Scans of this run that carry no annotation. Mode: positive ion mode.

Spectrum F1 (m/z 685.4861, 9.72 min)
strong (>30%): 175.133 621.425 682.132 682.464 682.800
medium (5-30%): 87.046 99.080 108.088 117.095 137.106 186.122 195.801 215.147 233.177 247.828 291.217 364.247 389.255 438.290 447.299 505.328 506.341 667.453 679.460 683.123 683.466 683.786 685.492

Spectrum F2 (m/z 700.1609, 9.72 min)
strong (>30%): 87.043 117.091 137.106 175.132 186.126 235.158 247.829 255.156 325.214 380.243 389.253 505.346 518.343 621.418 694.485 696.801 697.003 697.141 697.226 697.479 698.005 698.492
medium (5-30%): 363.911 433.286 467.307 563.379 641.433 697.543

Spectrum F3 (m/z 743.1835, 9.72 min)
strong (>30%): 99.081 686.797 687.133 687.478 740.165 740.498 741.154 741.516
medium (5-30%): 101.094 206.141 244.167 429.283 431.282 433.288 467.315 491.323 496.333 505.326 533.346 563.377 605.916 686.117 701.467 709.475 739.251 739.535 740.024 740.823

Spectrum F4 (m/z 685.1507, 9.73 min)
strong (>30%): 117.092 175.133 215.156 233.175 505.327 563.375 679.455 682.128 682.458 682.794 683.133 683.461
medium (5-30%): 108.086 157.124 186.127 247.834 294.211 305.878 325.220 344.896 380.245 387.231 389.259 399.480 429.288 447.295 622.421 685.145

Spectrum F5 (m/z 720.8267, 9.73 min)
strong (>30%): 716.825 717.155 717.490 720.822
medium (5-30%): 108.085 137.106 157.106 175.131 186.121 215.153 233.800 244.170 279.186 496.331 503.318 505.336 514.359 622.425 667.800 668.124 687.132 701.478 701.817 717.831 718.483 718.828 718.983 719.148

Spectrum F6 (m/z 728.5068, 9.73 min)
strong (>30%): 117.092 186.124 273.186 701.803 725.480 725.824 726.153 726.491 726.817
medium (5-30%): 81.031 108.084 230.156 247.826 262.849 267.179 361.226 372.242 379.267 409.781 424.274 438.292 495.333 511.330 518.336 569.379 582.883 627.924 679.459

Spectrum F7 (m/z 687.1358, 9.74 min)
strong (>30%): 687.135
weak (<5%): 99.080 101.096 108.087 117.092 137.106 175.133 206.137 215.142 233.173 247.832 305.868 325.225 331.211 363.917 380.253 389.252 409.264 438.783 447.294 467.306 505.335 582.378 679.463 685.145 685.451 685.484

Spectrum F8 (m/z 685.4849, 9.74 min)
strong (>30%): 87.044 99.081 108.086 117.090 157.121 175.132 186.122 305.876 447.291 505.335 681.939 682.132 682.464 682.794 683.139
medium (5-30%): 137.106 166.131 195.148 195.802 206.147 325.218 389.769 438.305 467.303 679.453 681.455 682.971 683.476

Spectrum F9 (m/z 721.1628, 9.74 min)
strong (>30%): 721.155
medium (5-30%): 81.033 99.080 115.077 117.090 157.117 235.157 244.165 433.285 438.775 447.298 473.806 505.327 510.906 561.359 569.861 621.413 667.448 667.791 668.125 701.480 701.819 703.145 717.152 717.492 718.497 718.840 719.510

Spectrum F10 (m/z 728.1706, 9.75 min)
strong (>30%): 103.073 117.092 157.121 175.134 197.143 215.143 331.206 447.294 482.319 489.323 505.338 547.361 621.424 701.481 724.262 724.494 725.489 725.820 726.150 726.490
medium (5-30%): 101.094 176.140 233.171 243.159 273.183 335.232 343.214 726.004

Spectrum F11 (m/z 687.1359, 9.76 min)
strong (>30%): 687.136
weak (<5%): 81.031 87.044 99.082 108.087 117.092 166.128 175.131 186.123 215.147 233.175 247.831 267.178 302.208 325.221 389.253 447.294 467.317 496.329 505.329 525.351 563.380 583.390 621.420 641.461 679.459 685.153 685.444

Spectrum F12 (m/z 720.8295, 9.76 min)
strong (>30%): 717.154 717.492 720.823
medium (5-30%): 108.084 117.091 137.109 175.133 186.123 244.170 447.301 533.340 561.371 563.387 641.430 667.793 668.122 679.471 688.840 701.475 701.819 702.134 716.460 716.819 717.822 717.994 718.493 718.720 719.183

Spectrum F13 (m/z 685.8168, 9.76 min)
strong (>30%): 99.082 108.087 117.092 175.133 438.288 447.293 467.312 505.336 621.420 682.138 682.457 682.795 683.128
medium (5-30%): 228.814 360.256 379.238 409.267 433.275 437.281 438.794 679.465 683.491 685.810

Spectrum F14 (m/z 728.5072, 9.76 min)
strong (>30%): 99.081 117.092 175.135 247.836 409.263 447.296 511.339 685.438 725.485 725.821 726.146 726.491
medium (5-30%): 137.108 179.122 233.178 273.190 438.284 496.335 518.343 525.850 563.374 686.445 687.453 725.251 725.560 726.017 726.819 727.003

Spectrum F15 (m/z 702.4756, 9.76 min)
strong (>30%): 702.482
medium (5-30%): 101.095 117.090 157.118 176.137 179.116 197.118 233.175 248.165 389.257 400.255 409.271 439.294 447.297 467.309 505.333 563.378 607.409 619.402 621.414 679.462 686.808 687.133 687.799 695.148 700.158 700.465 700.814

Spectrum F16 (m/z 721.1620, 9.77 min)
strong (>30%): 721.157
medium (5-30%): 108.084 117.091 166.127 175.131 447.290 496.333 505.340 621.418 701.478 701.803 702.135 717.155 717.500 718.479 718.995 719.506
weak (<5%): 103.075 186.120 233.169 302.208 305.200 467.300 491.308 667.461 717.366 717.822 718.716

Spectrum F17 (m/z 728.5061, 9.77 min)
strong (>30%): 81.033 99.080 117.091 147.102 199.128 233.172 257.834 277.183 291.225 305.875 340.236 344.220 389.254 402.266 424.273 438.283 467.312 489.323 505.337 535.356 621.408 685.442 724.800 725.478 725.816 726.172 726.493 726.825

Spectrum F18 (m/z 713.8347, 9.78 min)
strong (>30%): 81.032 117.089 166.129 687.135 710.797 711.145 711.473 711.812
medium (5-30%): 99.078 137.105 157.120 215.134 243.170 244.164 273.195 331.212 380.244 387.235 409.269 447.290 495.314 569.394 687.466 709.987 710.990 711.220 711.681 712.131

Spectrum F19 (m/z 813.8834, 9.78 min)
strong (>30%): 813.881
medium (5-30%): 244.165 325.216 331.229 409.264 430.289 486.003 497.278 553.860 621.421 684.457 720.842 729.768 737.506 750.519 757.020 764.847 795.531 807.646 809.891 810.212 811.549 811.618 812.083 812.228

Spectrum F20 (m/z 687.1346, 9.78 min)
strong (>30%): 687.135
weak (<5%): 101.096 108.086 117.092 137.106 157.119 166.127 186.127 244.164 247.828 248.166 267.174 302.206 325.223 331.228 344.898 389.254 438.294 438.787 447.294 448.296 467.307 496.330 525.347 679.461 684.797 685.153 685.474

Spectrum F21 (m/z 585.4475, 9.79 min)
strong (>30%): 585.451
medium (5-30%): 583.394
weak (<5%): 89.061 103.077 137.057 162.980 173.076 178.096 233.179 251.133 269.117 284.911 297.246 323.149 335.182 339.013 339.943 361.215 363.151 387.206 427.123 444.853 447.002 482.966 505.341 509.330 582.613 583.301

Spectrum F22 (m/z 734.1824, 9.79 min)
strong (>30%): 137.109 730.496 730.828 731.165 731.490 731.838
medium (5-30%): 87.042 99.081 115.076 173.079 175.116 175.139 177.118 233.177 373.917 375.234 380.245 399.268 424.285 489.311 505.344 518.353 535.345 607.407 652.422 665.445 682.471 723.317

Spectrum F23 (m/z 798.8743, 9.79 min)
strong (>30%): 794.873 795.206 798.868
medium (5-30%): 87.044 108.082 117.089 132.985 159.120 189.101 214.166 224.150 234.176 243.146 253.174 284.796 349.227 525.852 623.096 687.811 737.188 745.851 750.496 754.487 791.835 795.473 795.540 797.166 797.223

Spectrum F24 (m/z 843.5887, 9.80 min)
strong (>30%): 843.591
medium (5-30%): 784.527 825.569 840.586 841.060 841.237 841.563 841.625 841.900
weak (<5%): 117.090 162.056 165.102 371.241 489.853 554.393 576.719 601.420 681.793 720.143 736.147 736.489 750.521 784.845 799.200 814.577 828.192 840.314 841.125

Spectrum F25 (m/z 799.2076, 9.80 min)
strong (>30%): 799.211
medium (5-30%): 117.091 291.854 339.232 345.189 658.806 750.521 779.532 779.856 794.867 795.200 795.537 797.227 797.558
weak (<5%): 137.113 212.148 302.716 318.214 319.237 382.749 438.268 446.237 544.328 549.321 620.405 698.456 700.445 794.554

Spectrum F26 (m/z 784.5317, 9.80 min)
strong (>30%): 780.519 784.531
medium (5-30%): 81.033 87.046 99.081 117.091 159.140 233.163 279.175 316.877 388.231 404.069 603.896 655.471 663.681 715.831 735.807 736.338 780.183 780.227 780.860 781.525 782.514 782.550 782.892
weak (<5%): 237.160 267.170 453.315

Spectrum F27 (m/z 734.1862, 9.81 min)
strong (>30%): 453.293 730.503 730.829 731.155 731.505 732.510 734.184
medium (5-30%): 157.120 169.084 241.142 305.870 409.769 419.268 440.941 447.298 496.334 554.869 569.904 583.401 665.435 687.133 696.724 714.312 725.041 730.464 730.567 731.840

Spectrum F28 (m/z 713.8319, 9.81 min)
strong (>30%): 101.092 117.090 157.124 175.133 215.143 244.161 267.178 281.848 302.207 305.873 344.909 438.290 445.277 496.330 496.829 525.349 547.361 554.372 576.389 687.472 710.501 710.807 711.146 711.483 711.813
medium (5-30%): 291.218 634.930 710.987

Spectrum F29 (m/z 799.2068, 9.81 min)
strong (>30%): 799.203
medium (5-30%): 117.092 535.339 716.488 721.153 722.424 797.556
weak (<5%): 278.846 351.746 357.249 388.243 399.247 490.304 517.331 540.375 686.807 699.477 726.586 730.631 741.491 747.549 795.207 795.865 796.205 796.541 796.621

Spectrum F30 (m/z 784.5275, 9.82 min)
strong (>30%): 784.528
medium (5-30%): 99.091 117.093 127.036 213.121 263.202 282.158 318.857 321.703 339.902 371.257 421.043 466.899 516.832 542.617 563.383 569.767 591.869 598.897 725.484 730.499 764.165 780.204 780.534 780.857 780.998 781.515 782.545

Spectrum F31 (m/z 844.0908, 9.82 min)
strong (>30%): 844.093
medium (5-30%): 504.335 735.839 784.192 840.582 841.089 841.242 841.585 841.741 842.103 842.221 842.554
weak (<5%): 157.121 505.338 670.978 685.956 687.954 691.184 706.473 750.823 784.535 788.854 789.525 793.528 822.214 840.238 840.350 841.407

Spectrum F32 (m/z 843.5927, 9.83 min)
strong (>30%): 843.588
medium (5-30%): 784.195 784.527 840.580 841.239 841.601
weak (<5%): 147.095 364.252 497.330 686.797 725.488 735.845 736.163 736.505 750.503 764.047 784.863 785.203 789.216 822.566 827.254 839.575 840.024 840.080 840.330 840.861 841.115 841.919

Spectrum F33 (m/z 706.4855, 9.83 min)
strong (>30%): 702.482 702.810 704.806 706.483
medium (5-30%): 117.092 157.124 215.136 247.846 290.216 302.223 305.874 358.233 360.744 387.237 445.270 496.331 496.826 526.351 553.373 561.375 611.407 679.465 686.794 687.139 687.471 703.147 703.222 703.489

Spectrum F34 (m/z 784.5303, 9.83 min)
strong (>30%): 784.530
medium (5-30%): 117.093 175.130 637.404 705.463 735.831 764.848 765.524 780.191 780.520 780.861 781.499 782.557 782.890
weak (<5%): 85.102 101.096 115.079 355.841 448.324 504.322 535.344 547.368 608.394 697.471 757.016 772.034 781.190 781.547

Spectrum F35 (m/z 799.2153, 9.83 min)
strong (>30%): 799.206
medium (5-30%): 745.166 795.213 795.514 797.542 797.582
weak (<5%): 143.107 179.121 195.147 330.245 331.225 415.769 419.268 431.270 686.810 688.482 706.496 711.430 724.496 735.519 740.142 740.533 743.055 744.547 783.528 796.561 796.871 797.214

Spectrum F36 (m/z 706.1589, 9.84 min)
strong (>30%): 702.143 702.481 702.815 706.150
medium (5-30%): 81.033 99.084 108.085 115.077 117.090 137.107 157.124 166.129 175.133 195.148 215.149 233.175 305.872 349.261 686.801 687.140 687.475 701.817 703.155 703.502 703.826 704.007 704.212 704.513

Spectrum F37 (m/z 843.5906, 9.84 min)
strong (>30%): 843.587
medium (5-30%): 784.534 784.873 840.333 840.592 840.829 841.239 841.571 841.604
weak (<5%): 157.128 229.803 297.853 326.985 330.882 409.791 445.276 708.732 733.707 735.829 750.520 784.181 785.205 785.551 822.846 840.069 840.904 841.082 841.919

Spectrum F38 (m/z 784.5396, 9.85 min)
strong (>30%): 784.533
medium (5-30%): 175.132 233.177 345.228 686.793 780.537 780.847 781.230 782.538 782.865 782.925
weak (<5%): 223.798 230.138 234.181 243.159 439.285 547.861 594.387 605.415 735.483 735.620 756.500 764.883 780.175 781.013 782.008

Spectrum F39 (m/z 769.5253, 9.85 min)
strong (>30%): 765.515 765.851 766.189 769.521
medium (5-30%): 99.076 117.090 175.130 208.141 215.156 302.709 311.876 319.174 446.280 447.305 687.497 707.497 717.477 720.793 721.506 724.239 750.507 765.169 765.683 766.533 766.654 767.196 767.863 768.023

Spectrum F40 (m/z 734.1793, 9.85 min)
strong (>30%): 99.081 213.110 301.198 730.164 730.475 730.825 731.173 731.493 731.820 734.189
medium (5-30%): 87.046 137.106 173.072 220.153 339.227 369.262 409.263 482.317 503.323 574.893 621.415 693.908 720.507

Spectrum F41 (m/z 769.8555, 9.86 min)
strong (>30%): 765.857 769.860
medium (5-30%): 117.097 233.179 273.181 273.212 409.773 433.270 506.342 525.351 547.381 702.376 737.505 750.494 757.407 765.512 766.026 766.180 766.506 767.050 767.201 767.413 767.527 768.219
weak (<5%): 266.171 372.230 620.431 722.477

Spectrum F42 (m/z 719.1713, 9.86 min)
strong (>30%): 233.177 716.144 716.497 716.825
medium (5-30%): 99.080 115.074 117.090 166.128 175.133 186.126 195.803 234.176 243.156 251.196 259.847 267.177 359.245 389.253 433.276 447.308 525.852 563.378 661.438 679.451 701.470 717.146 717.480 719.164

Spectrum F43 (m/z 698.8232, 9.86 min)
strong (>30%): 101.096 233.173 305.870 447.290 496.831 679.461 696.126 696.462 696.808
medium (5-30%): 81.029 99.080 175.133 247.830 267.176 286.861 331.231 371.737 380.243 402.258 403.252 408.262 467.298 496.333 576.884 661.455 695.483 695.956 697.135

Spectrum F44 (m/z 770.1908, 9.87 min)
strong (>30%): 770.190
medium (5-30%): 115.075 117.092 157.123 273.191 315.882 699.474 750.175 750.514 750.847 765.849 766.544 767.019 767.535 767.860 768.517 768.561
weak (<5%): 195.153 267.162 313.204 339.897 377.239 668.430 720.798 736.502 766.859 768.129 768.194

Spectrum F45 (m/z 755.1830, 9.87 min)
strong (>30%): 751.178 751.519 755.177
medium (5-30%): 157.122 215.127 255.172 266.861 267.178 351.233 410.257 417.771 445.284 572.432 679.496 701.474 702.145 702.398 702.816 725.843 735.489 735.838 736.152 737.495 750.831 750.906 751.830 752.490 753.539

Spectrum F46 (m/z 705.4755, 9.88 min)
strong (>30%): 701.812 702.144 702.477 705.474
medium (5-30%): 99.081 108.085 115.076 117.090 133.085 175.132 195.147 215.145 313.200 318.234 389.213 445.277 447.290 505.327 561.363 621.416 686.796 687.143 701.480 701.945 702.806 703.147 703.501

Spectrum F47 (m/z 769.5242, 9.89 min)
strong (>30%): 765.517 769.521
medium (5-30%): 291.863 326.225 467.301 518.374 561.358 721.165 726.026 765.182 765.855 766.204 767.545 767.874
weak (<5%): 87.043 229.141 252.166 259.171 291.216 409.819 479.822 547.337 650.997 679.443 712.145 744.082 751.183 766.512

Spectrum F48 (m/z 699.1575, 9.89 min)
strong (>30%): 247.162 467.315 695.479 696.136 696.470 696.710 696.798 697.123 697.472
medium (5-30%): 115.074 117.093 175.140 233.174 302.222 325.219 350.219 380.239 380.746 389.255 505.338 525.350 553.874 554.882 582.376 583.381 621.421 679.477 697.232

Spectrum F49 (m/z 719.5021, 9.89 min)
strong (>30%): 99.077 115.074 117.089 175.138 575.367 621.431 701.499 716.159 716.494 716.825 716.978 717.154 717.475 717.994 719.500
medium (5-30%): 186.123 233.172 467.306 663.443 665.453 717.539

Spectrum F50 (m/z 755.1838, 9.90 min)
strong (>30%): 751.181 755.181
medium (5-30%): 159.138 175.136 186.117 215.130 248.160 518.341 696.798 701.480 706.815 735.512 747.854 750.849 751.510 752.184 752.525 753.237 753.520
weak (<5%): 172.108 321.227 409.282 526.331 648.431 735.833 738.514 750.131 753.181

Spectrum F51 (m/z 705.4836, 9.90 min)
strong (>30%): 701.814 702.147 702.476 702.818 705.476
medium (5-30%): 81.031 87.043 108.085 117.090 157.119 215.147 247.837 267.175 291.217 302.212 325.217 382.921 389.248 495.341 496.832 497.359 505.340 680.462 687.142 701.472 703.500 703.818
